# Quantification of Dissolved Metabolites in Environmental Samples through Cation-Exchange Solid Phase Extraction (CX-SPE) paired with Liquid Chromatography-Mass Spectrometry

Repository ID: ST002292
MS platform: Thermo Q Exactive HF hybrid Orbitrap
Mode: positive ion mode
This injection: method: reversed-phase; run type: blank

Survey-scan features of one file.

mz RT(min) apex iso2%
393.915 0.69 1.5e5 -
428.944 0.69 1.4e5 -
781.771 0.69 1.3e5 -
431.903 0.69 1.3e5 -
194.949 0.69 1.3e5 -
495.881 0.69 1.2e5 -
690.760 0.69 1.2e5 -
109.971 0.69 1.0e5 -
580.858 0.69 9.0e4 -
139.915 0.69 5.8e5 -
312.932 0.69 5.3e5 -
717.056 0.69 4.7e5 -
649.781 0.69 4.5e5 -
103.956 0.69 4.4e5 -
380.872 0.69 3.9e5 -
182.970 0.69 3.8e5 -
611.816 0.69 3.7e5 -
372.856 0.69 3.7e5 -
295.894 0.69 3.5e5 -
457.834 0.69 3.4e5 -
478.098 0.69 3.4e5 -
350.850 0.69 3.3e5 -
734.758 0.69 3.1e5 -
563.075 0.69 2.8e5 -
224.892 0.69 2.7e5 -
542.812 0.69 2.6e5 -
648.053 0.69 2.4e5 -
696.793 0.69 2.4e5 -
627.789 0.69 2.4e5 -
125.939 0.69 2.3e5 -
374.893 0.69 2.1e5 -
182.045 0.69 1.9e5 -
733.030 0.69 1.9e5 -
318.949 0.69 1.8e5 -
147.040 0.69 1.8e5 -
210.917 0.69 1.6e5 -
550.826 0.69 1.6e5 -
818.008 0.69 1.6e5 -
289.916 0.69 1.3e5 -
797.744 0.69 1.3e5 -
380.878 0.69 1.2e5 -
189.985 0.69 9.9e4 -
464.128 0.69 9.8e4 -
351.927 0.69 9.7e4 -
110.072 0.69 9.2e4 -
211.996 0.69 8.9e4 -
340.905 0.69 8.6e4 -
271.905 0.70 5.2e5 -
397.909 0.70 5.2e5 -
393.120 0.70 5.1e5 -
120.066 0.70 4.7e5 -
175.119 0.70 3.2e5 -
461.120 0.70 3.1e5 -
227.954 0.70 2.9e5 -
546.098 0.70 2.1e5 -
268.981 0.70 2.1e5 -
530.924 0.70 2.1e5 -
130.050 0.70 1.9e5 -
180.087 0.70 1.8e5 -
92.071 0.70 1.8e5 -
413.883 0.70 1.5e5 -
287.879 0.70 1.2e5 -
267.948 0.70 1.2e5 -
396.846 0.70 1.2e5 -
631.075 0.70 1.0e5 -
392.116 0.70 8.6e4 -
103.051 0.70 5.1e5 -
148.060 0.70 4.4e5 -
445.947 0.70 4.0e5 -
157.170 0.70 4.0e5 -
159.076 0.70 3.8e5 -
291.965 0.70 2.9e5 -
210.076 0.70 2.0e5 -
217.082 0.70 1.9e5 -
376.943 0.70 1.7e5 -
461.921 0.70 1.4e5 -
105.066 0.70 1.4e5 -
149.056 0.70 1.0e5 -
275.007 0.70 8.3e4 -
119.045 0.71 4.5e5 -
132.066 0.71 3.8e5 -
176.103 0.71 3.4e5 -
147.076 0.71 3.2e5 -
96.081 0.71 3.1e5 -
166.107 0.71 2.5e5 -
289.971 0.71 1.9e5 -
144.066 0.71 1.7e5 -
374.195 0.71 1.6e5 -
139.050 0.71 1.6e5 -
163.071 0.71 1.6e5 -
134.045 0.71 1.5e5 -
194.102 0.71 1.4e5 -
113.108 0.71 1.2e5 -
541.084 0.71 1.1e5 -
497.095 0.71 1.0e5 -
365.106 0.71 9.4e4 -
245.965 0.71 9.0e4 -
287.968 0.71 8.7e4 -
161.092 0.71 5.7e5 -
276.975 0.71 4.6e5 -
146.081 0.71 4.4e5 -
133.061 0.71 3.7e5 -
400.222 0.71 3.4e5 -
337.153 0.71 2.6e5 -
177.087 0.71 2.3e5 -
195.077 0.71 2.2e5 -
160.108 0.71 2.2e5 -
175.071 0.71 2.1e5 -
254.009 0.71 2.0e5 -
203.103 0.71 2.0e5 -
131.045 0.71 1.9e5 -
103.087 0.71 1.7e5 -
95.025 0.71 1.5e5 -
270.922 0.71 1.3e5 -
252.144 0.71 1.3e5 -
160.072 0.71 1.2e5 -
199.960 0.71 1.2e5 -
126.066 0.71 9.9e4 -
338.958 0.71 9.1e4 -
141.047 0.71 8.5e4 -
162.076 0.72 4.8e5 -
113.035 0.72 4.4e5 -
130.086 0.72 3.9e5 -
90.092 0.72 2.6e5 -
173.092 0.72 2.6e5 -
157.061 0.72 2.5e5 -
115.051 0.72 2.0e5 -
205.118 0.72 1.9e5 -
120.102 0.72 1.4e5 -
114.072 0.72 1.4e5 -
179.012 0.72 1.4e5 -
375.038 0.72 1.3e5 -
267.989 0.72 1.2e5 -
206.102 0.72 1.2e5 -
191.103 0.72 1.1e5 -
171.055 0.72 1.0e5 -
174.076 0.72 9.0e4 -
127.050 0.72 5.1e5 -
185.944 0.72 3.7e5 -
128.071 0.72 3.2e5 -
170.081 0.72 3.2e5 -
246.007 0.72 2.9e5 -
143.082 0.72 2.8e5 -
176.092 0.72 2.8e5 -
231.043 0.72 2.2e5 -
186.022 0.72 2.1e5 -
190.107 0.72 2.0e5 -
456.107 0.72 1.8e5 -
142.098 0.72 1.6e5 -
125.096 0.72 1.6e5 -
117.103 0.72 1.3e5 -
129.091 0.72 1.3e5 -
273.127 0.72 1.2e5 -
201.087 0.72 1.1e5 -
204.098 0.72 1.0e5 -
97.029 0.72 1.0e5 -
222.134 0.72 8.3e4 -
171.113 0.73 4.8e5 -
91.055 0.73 3.2e5 -
171.040 0.73 2.4e5 -
192.123 0.73 1.6e5 -
163.017 0.73 1.4e5 -
143.107 0.73 1.3e5 -
94.006 0.73 1.1e5 -
248.059 0.73 9.5e4 -
125.082 0.73 8.8e4 -
164.038 0.73 5.3e5 -
133.052 0.73 3.9e5 -
215.087 0.73 3.1e5 -
142.004 0.73 2.3e5 -
170.092 0.73 1.7e5 -
213.077 0.73 1.1e5 -
530.190 0.73 1.1e5 -
157.122 0.73 1.0e5 -
181.061 0.73 1.0e5 -
167.107 0.73 9.6e4 -
216.096 0.74 4.8e5 -
192.069 0.74 3.5e5 -
180.883 0.74 3.2e5 -
214.017 0.74 2.5e5 -
181.138 0.74 2.3e5 -
271.038 0.74 1.7e5 -
115.076 0.74 1.7e5 -
171.077 0.74 1.5e5 -
150.964 0.74 1.5e5 -
257.970 0.74 1.4e5 -
213.925 0.74 1.2e5 -
238.965 0.74 1.1e5 -
159.040 0.74 9.0e4 -
176.034 0.74 8.8e4 -
214.254 0.74 8.7e4 -
163.075 0.74 8.6e4 -
182.017 0.74 5.4e5 -
202.014 0.74 4.9e5 -
124.087 0.74 4.6e5 -
165.988 0.74 3.6e5 -
222.999 0.74 2.3e5 -
170.096 0.74 1.4e5 -
181.646 0.74 1.3e5 -
144.138 0.74 1.3e5 -
